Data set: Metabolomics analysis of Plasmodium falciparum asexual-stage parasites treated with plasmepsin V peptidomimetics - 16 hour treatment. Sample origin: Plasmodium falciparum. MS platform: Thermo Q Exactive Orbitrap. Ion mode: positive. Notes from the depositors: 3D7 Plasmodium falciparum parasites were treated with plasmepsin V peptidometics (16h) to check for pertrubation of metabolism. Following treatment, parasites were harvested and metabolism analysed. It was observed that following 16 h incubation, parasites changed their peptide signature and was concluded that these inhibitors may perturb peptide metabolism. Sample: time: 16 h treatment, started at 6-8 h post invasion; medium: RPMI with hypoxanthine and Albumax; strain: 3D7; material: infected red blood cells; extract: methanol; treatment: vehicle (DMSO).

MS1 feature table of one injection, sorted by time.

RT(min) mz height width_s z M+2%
5.42 747.569 6.2e4 11 - -
5.42 298.922 4.3e4 38 - -
5.42 928.755 3.5e4 8 - -
5.44 214.099 3.8e4 30 - -
5.45 235.921 9.7e4 101 - -
5.45 760.790 5.2e4 16 - -
5.45 792.551 4.3e4 16 - -
5.50 528.853 4.6e4 5 - -
5.52 177.127 1.4e5 175 - -
5.52 87.518 6.8e4 17 - -
5.52 170.950 3.7e4 7 - -
5.52 175.086 3.5e4 11 - -
5.53 1052.758 1.4e5 133 - -
5.53 235.080 4.9e4 15 - -
5.53 581.837 4.7e4 16 - -
5.53 86.951 3.5e4 5 - -
5.53 677.662 3.5e4 27 - -
5.55 369.351 3.2e5 11 1 -
5.55 404.387 1.3e5 11 - -
5.55 537.874 8.5e4 17 - -
5.55 773.649 5.9e4 5 - -
5.55 220.118 5.8e4 14 - -
5.55 128.937 4.6e4 12 - -
5.55 832.579 4.0e4 18 - -
5.55 495.883 4.0e4 10 - -
5.56 112.087 5.2e4 22 - -
5.56 979.764 4.9e4 12 - -
5.56 794.603 4.6e4 4 - -
5.58 199.169 5.1e4 11 - -
5.58 858.647 4.6e4 7 - -
5.58 720.773 3.8e4 11 - -
5.59 738.810 1.5e5 173 - -
5.59 937.775 6.0e4 11 - -
5.59 674.643 3.5e4 11 - -
5.61 128.963 7.2e4 12 - -
5.61 465.886 4.3e4 6 - -
5.63 497.340 6.5e4 8 - -
5.63 762.509 4.8e4 13 - -
5.63 843.304 3.9e4 6 - -
5.63 864.784 3.4e4 11 - -
5.64 590.856 1.1e5 129 - -
5.64 658.773 1.0e5 162 - -
5.64 340.761 6.7e4 12 - -
5.64 87.630 3.6e4 9 - -
5.66 746.557 1.1e5 5 - -
5.66 517.866 6.4e4 11 - -
5.67 128.943 5.9e4 16 - -
5.67 717.831 5.2e4 6 - -
5.67 549.868 4.7e4 19 - -
5.67 131.118 3.5e4 23 - -
5.69 179.106 1.3e5 52 - -
5.69 404.388 9.6e4 11 - -
5.69 236.073 4.1e4 7 - -
5.71 475.872 5.2e4 10 - -
5.71 620.597 4.5e4 7 - -
5.74 1063.750 5.4e4 14 - -
5.74 128.934 4.8e4 4 - -
5.74 928.755 3.7e4 18 - -
5.75 621.855 1.1e5 131 - -
5.75 695.851 4.6e4 5 - -
5.77 865.708 4.1e4 7 - -
5.82 128.943 6.7e4 22 - -
5.83 772.620 3.6e4 7 - -
5.83 152.128 3.5e4 4 - -
5.85 853.792 7.7e4 39 - -
5.85 87.518 6.1e4 9 - -
5.85 696.819 4.6e4 8 - -
5.86 185.128 7.2e4 33 - -
5.86 1032.755 3.4e4 6 - -
5.88 128.962 6.8e4 11 - -
5.88 941.627 3.5e4 16 - -
5.91 114.091 6.6e4 29 - -
5.91 87.630 3.5e4 18 - -
5.93 130.086 3.6e4 10 - -
5.93 298.096 3.5e4 5 - -
5.94 128.937 5.6e4 21 - -
5.94 760.791 4.9e4 12 - -
5.94 1178.729 4.4e4 44 - -
5.94 823.663 4.2e4 41 - -
5.94 780.803 3.4e4 8 - -
5.96 112.087 5.8e4 38 - -
5.96 1053.759 3.8e4 9 - -
5.96 762.502 3.8e4 15 - -
5.96 196.132 3.7e4 7 - -
5.96 385.332 3.6e4 8 - -
5.96 615.178 3.3e4 9 - -
5.98 906.774 9.9e4 148 - -
5.98 969.775 3.6e4 11 - -
5.99 857.645 8.5e4 123 - -
5.99 128.962 7.2e4 30 - -
6.01 843.303 4.7e4 6 - -
6.01 864.785 3.9e4 15 - -
6.04 87.518 6.1e4 9 - -
6.04 222.112 4.4e4 10 - -
6.04 720.774 4.2e4 16 - -
6.04 408.353 4.1e4 10 - -
6.04 611.868 3.9e4 11 - -
6.04 1083.758 3.9e4 11 - -
6.05 937.774 6.6e4 90 - -
6.05 927.284 3.4e4 10 - -
6.05 856.504 3.4e4 40 - -
6.07 810.655 5.6e4 58 - -
6.07 399.849 3.7e4 9 - -
6.07 943.639 3.6e4 18 - -
6.09 592.831 8.4e4 111 - -
6.09 875.777 4.4e4 12 - -
6.09 863.694 3.9e4 20 - -
6.10 746.559 7.1e4 8 - -
6.10 664.347 4.0e4 6 - -
6.12 727.819 8.2e4 134 - -
6.12 835.530 3.5e4 26 - -
6.13 612.836 4.3e4 24 - -
6.13 1200.714 3.6e4 9 - -
6.17 592.800 7.1e4 14 - -
6.18 1158.720 5.2e4 11 - -
6.20 130.159 7.6e4 115 - -
6.20 87.518 5.7e4 9 - -
6.21 407.345 4.4e4 17 - -
6.21 343.286 3.8e4 4 - -
6.21 781.549 3.8e4 11 - -
6.23 1189.722 4.7e4 30 - -
6.23 780.801 3.5e4 20 - -
6.25 831.809 1.1e5 79 - -
6.25 685.828 8.9e4 105 - -
6.25 948.769 4.2e4 21 - -
6.26 506.873 4.5e4 7 - -
6.28 128.938 7.1e4 5 - -
6.28 128.971 6.8e4 11 - -
6.28 100.112 4.1e4 7 - -
6.28 1242.702 3.8e4 13 - -
6.29 399.348 5.5e4 39 - -
6.31 398.340 6.1e4 4 - -
6.31 123.055 5.9e4 21 - -
6.33 758.819 1.3e5 152 - -
6.33 128.963 6.2e4 36 - -
6.33 746.566 6.1e4 18 - -
6.33 790.544 3.8e4 37 1 -
6.33 820.541 3.5e4 6 - -
6.33 159.117 3.4e4 9 - -
6.34 812.547 9.5e4 62 - -
6.34 429.375 3.7e4 35 - -
6.34 845.734 3.6e4 6 - -
6.34 298.922 3.5e4 7 - -
6.36 884.792 2.7e5 176 - -
6.36 128.943 5.5e4 10 - -
6.36 220.118 4.3e4 34 - -
6.36 196.132 4.0e4 11 - -
6.37 475.873 4.0e4 6 - -
6.37 528.854 3.9e4 6 - -
6.39 780.546 6.4e4 68 - -
6.39 1041.766 6.2e4 5 - -
6.39 843.301 3.9e4 23 - -
6.39 801.312 3.5e4 12 - -
6.41 979.765 6.4e4 42 - -
6.41 435.855 4.0e4 8 - -
6.42 643.837 8.4e4 66 - -
6.42 622.357 3.8e4 12 - -
6.44 926.784 1.0e5 118 - -
6.45 968.774 1.9e5 175 - -
6.45 1242.702 4.8e4 20 - -
6.49 859.659 9.1e4 113 - -
6.49 128.962 5.4e4 67 - -
6.49 885.796 5.1e4 10 - -
6.50 1136.740 1.0e5 118 - -
6.50 1094.748 6.1e4 46 - -
6.50 317.172 3.6e4 6 - -
6.52 428.373 8.8e4 82 - -
6.52 717.330 3.4e4 11 - -
6.53 1220.724 8.0e4 96 - -
6.53 803.685 3.4e4 7 - -
6.58 1147.728 3.5e4 12 - -
6.60 128.934 5.4e4 5 - -
6.60 170.081 4.9e4 29 - -
6.61 1021.756 6.1e4 63 - -
6.61 284.221 5.5e4 93 - -
6.61 864.786 4.4e4 14 - -
6.63 927.285 3.3e4 7 - -
6.65 187.180 3.8e4 26 - -
6.65 801.312 3.7e4 14 - -
6.66 999.776 7.6e4 69 - -
6.69 393.863 4.3e4 16 - -
6.69 748.330 4.2e4 12 - -
6.73 1116.736 3.7e4 21 - -
6.76 146.980 1.2e5 104 - -
6.78 928.756 3.5e4 53 - -
6.81 885.293 3.4e4 14 - -
6.82 128.966 5.7e4 8 - -
6.84 128.943 4.7e4 68 - -
6.84 780.800 3.9e4 4 - -
6.84 759.321 3.5e4 4 - -
6.87 915.792 7.2e4 112 - -
6.87 475.325 4.2e4 15 - -
6.89 717.331 3.8e4 12 - -
6.90 782.771 3.9e4 11 - -
6.95 1105.738 5.9e4 22 - -
6.95 780.806 3.5e4 8 - -
6.97 228.179 1.0e5 12 - -
6.97 1074.739 5.6e4 82 - -
6.99 361.138 4.9e4 4 - -
6.99 1242.702 3.5e4 19 - -
